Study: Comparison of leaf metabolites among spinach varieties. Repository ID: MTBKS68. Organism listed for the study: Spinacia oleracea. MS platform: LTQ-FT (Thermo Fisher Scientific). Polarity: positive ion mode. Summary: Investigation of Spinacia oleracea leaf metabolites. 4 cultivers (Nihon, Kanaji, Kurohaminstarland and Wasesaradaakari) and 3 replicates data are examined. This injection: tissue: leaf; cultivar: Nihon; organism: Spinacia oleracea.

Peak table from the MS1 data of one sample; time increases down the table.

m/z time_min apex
677.373 35.99 3.0e5
694.400 35.99 2.2e5
266.232 36.06 5.9e4
404.206 36.25 9.5e4
249.206 36.25 5.7e4
378.035 36.32 2.4e5
266.232 36.32 1.5e5
387.180 36.32 1.1e5
1232.687 36.32 9.0e4
1233.021 36.32 8.5e4
236.184 36.32 4.5e4
404.207 36.35 9.7e4
1233.355 36.35 6.9e4
249.206 36.35 5.6e4
469.353 36.35 4.8e4
253.082 36.55 4.1e5
126.543 36.55 1.1e5
126.542 36.55 6.2e4
504.316 36.55 4.9e4
487.290 36.57 4.6e4
253.085 36.60 4.6e6
505.164 36.60 8.5e5
126.543 36.60 1.3e5
126.544 36.60 4.7e4
126.543 36.63 1.3e5
376.038 36.66 2.9e5
253.086 36.69 1.9e6
694.400 36.69 1.5e5
677.373 36.69 1.5e5
266.232 36.72 4.9e4
599.409 36.95 1.2e5
469.353 36.95 5.2e4
266.232 36.98 4.6e4
253.086 37.05 1.3e5
235.180 37.08 1.9e5
540.946 37.08 8.4e4
266.232 37.08 4.9e4
380.032 37.15 6.7e4
235.181 37.42 1.7e5
476.277 37.42 4.8e4
378.035 37.45 2.2e5
377.041 37.45 4.4e4
469.353 37.52 4.7e4
518.324 37.65 1.8e5
378.035 38.05 2.3e5
235.180 38.12 1.8e5
518.323 38.29 1.4e5
810.414 38.35 1.9e5
380.032 38.35 6.8e4
377.041 38.35 4.5e4
810.916 38.52 1.6e5
377.041 38.73 4.5e4
235.180 38.84 2.0e5
469.353 38.84 6.1e4
469.353 39.08 4.5e4
478.292 39.14 8.5e4
1102.566 39.21 4.8e4
1102.817 39.24 5.6e4
469.353 39.42 5.2e4
599.409 39.52 2.6e5
376.038 39.58 2.9e5
376.038 39.71 2.9e5
380.032 39.74 7.6e4
478.292 39.81 7.0e4
235.180 39.88 1.8e5
415.211 40.24 2.8e5
520.339 40.24 1.7e5
846.442 40.24 6.5e4
432.238 40.27 2.9e5
378.035 40.27 2.2e5
235.180 40.27 2.0e5
446.253 40.27 6.1e4
1023.485 40.27 5.8e4
790.242 40.27 5.4e4
1123.676 40.30 5.6e4
599.409 40.30 4.8e4
469.353 40.42 5.4e4
532.347 40.46 9.7e4
380.032 40.46 7.1e4
515.321 40.46 5.0e4
520.339 40.98 1.7e5
378.035 41.07 2.2e5
532.348 41.07 2.1e5
515.321 41.07 1.9e5
583.414 41.18 2.1e6
291.708 41.18 6.1e4
599.409 41.18 5.2e4
583.424 41.21 1.4e5
377.041 41.21 4.7e4
378.035 41.32 2.2e5
378.035 41.50 2.3e5
235.180 41.56 1.8e5
454.292 41.76 1.1e5
376.038 41.82 3.1e5
235.180 41.82 2.1e5
376.038 41.92 2.9e5
835.533 42.16 5.5e4
376.038 42.48 3.0e5
469.353 42.51 4.4e4
540.612 42.55 1.2e5
376.038 42.69 3.0e5
540.946 42.76 8.0e4
236.184 42.90 4.4e4
378.035 42.93 2.4e5
235.180 42.93 1.8e5
376.038 43.07 2.9e5
378.035 43.07 2.4e5
380.032 43.51 7.6e4
376.038 43.55 2.9e5
235.180 43.55 1.9e5
496.339 43.55 1.1e5
377.041 43.71 4.7e4
522.355 43.91 5.6e4
786.600 43.95 2.7e5
380.032 43.95 7.1e4
734.569 44.01 5.6e4
787.604 44.05 1.4e5
377.041 44.18 4.6e4
376.038 44.29 3.0e5
235.180 44.36 1.6e5
380.032 44.46 7.2e4
377.041 44.67 4.4e4
376.039 44.91 2.3e5
380.032 45.01 7.4e4
522.355 45.01 4.6e4
377.041 45.04 4.6e4
376.038 45.15 3.0e5
235.180 45.52 1.6e5
235.180 45.76 1.9e5
235.181 45.96 1.5e5
380.032 45.99 7.9e4
378.035 46.10 2.6e5
377.041 46.13 4.5e4
378.035 46.62 3.1e5
235.181 46.82 1.6e5
716.522 46.98 3.4e5
235.180 46.98 2.1e5
380.032 46.98 8.8e4
377.041 46.98 5.3e4
378.035 47.18 2.5e5
377.041 47.18 4.6e4
760.585 47.92 5.8e5
235.181 48.05 1.7e5
760.554 48.05 6.1e4
377.041 48.05 5.0e4
378.035 48.09 2.2e5
377.041 48.21 4.4e4
380.032 48.38 6.8e4
235.181 48.48 1.4e5
762.592 48.48 4.8e4
380.032 48.68 7.1e4
235.181 49.12 1.6e5
1101.696 49.16 5.0e4
377.041 49.40 4.9e4
378.035 49.73 2.7e5
1118.723 49.73 6.1e4
235.180 49.77 1.9e5
377.041 49.80 4.9e4
380.032 49.97 7.9e4
380.032 50.21 8.7e4
377.041 50.24 5.0e4
607.265 50.27 5.1e4
235.180 50.40 2.1e5
377.041 50.57 5.6e4
376.032 50.73 4.7e4
619.436 50.86 1.2e5
618.429 50.86 6.6e4
617.420 50.86 5.0e4
380.032 50.90 1.0e5
236.184 50.90 6.2e4
235.181 51.00 2.9e5
742.538 51.00 9.4e4
379.038 51.00 5.6e4
643.587 51.00 4.8e4
380.032 51.03 1.1e5
376.038 51.16 4.7e5
702.214 51.20 5.0e4
618.429 51.23 5.1e4
235.180 51.36 2.8e5
377.041 51.40 6.8e4
235.181 51.43 2.6e5
1123.678 51.56 2.2e5
379.038 51.60 5.1e4
236.184 51.63 6.0e4
376.034 51.63 5.0e4
378.035 51.73 3.8e5
377.041 51.73 6.9e4
379.038 51.97 4.6e4
380.032 52.03 1.1e5
235.180 52.10 2.7e5
376.038 52.37 4.0e5
235.180 52.40 2.7e5
376.038 52.73 3.7e5
378.035 52.73 2.9e5
235.180 52.73 2.3e5
376.033 52.83 4.7e4
378.035 53.04 2.7e5
380.033 53.04 7.5e4
617.420 53.19 1.2e5
599.409 53.28 4.5e5
378.035 53.43 2.6e5
377.041 53.46 5.3e4
378.035 53.52 3.4e5
235.180 53.52 2.6e5
601.426 53.58 5.5e4
583.415 53.61 6.6e4
615.405 53.61 5.1e4
376.038 53.79 3.2e5
236.184 53.79 5.0e4
377.041 54.11 5.3e4
235.180 54.14 2.5e5
926.585 54.28 9.2e4
931.540 54.28 6.0e4
380.032 54.41 8.2e4
236.184 54.41 4.8e4
377.041 54.41 4.7e4
376.038 54.55 3.5e5
235.180 54.80 2.4e5
380.032 54.80 1.0e5
376.038 55.04 5.4e5
235.180 55.04 2.6e5
379.038 55.04 6.6e4
553.262 55.13 4.7e4
376.038 55.16 6.2e5
380.032 55.16 1.8e5
609.263 55.16 5.8e4
235.180 55.31 3.6e5
810.400 55.31 8.3e4
540.617 55.31 7.2e4
376.038 55.34 5.2e5
380.032 55.37 1.3e5
236.184 55.50 5.7e4
236.184 55.68 6.4e4
235.180 56.19 4.0e5
377.042 56.19 1.2e5
380.032 56.31 2.0e5
236.184 56.31 7.2e4
235.180 56.43 3.3e5
380.032 56.46 1.8e5
810.399 56.58 5.0e4
236.184 56.69 5.5e4
380.032 56.81 1.9e5
609.291 56.81 8.0e4
236.184 56.84 7.4e4
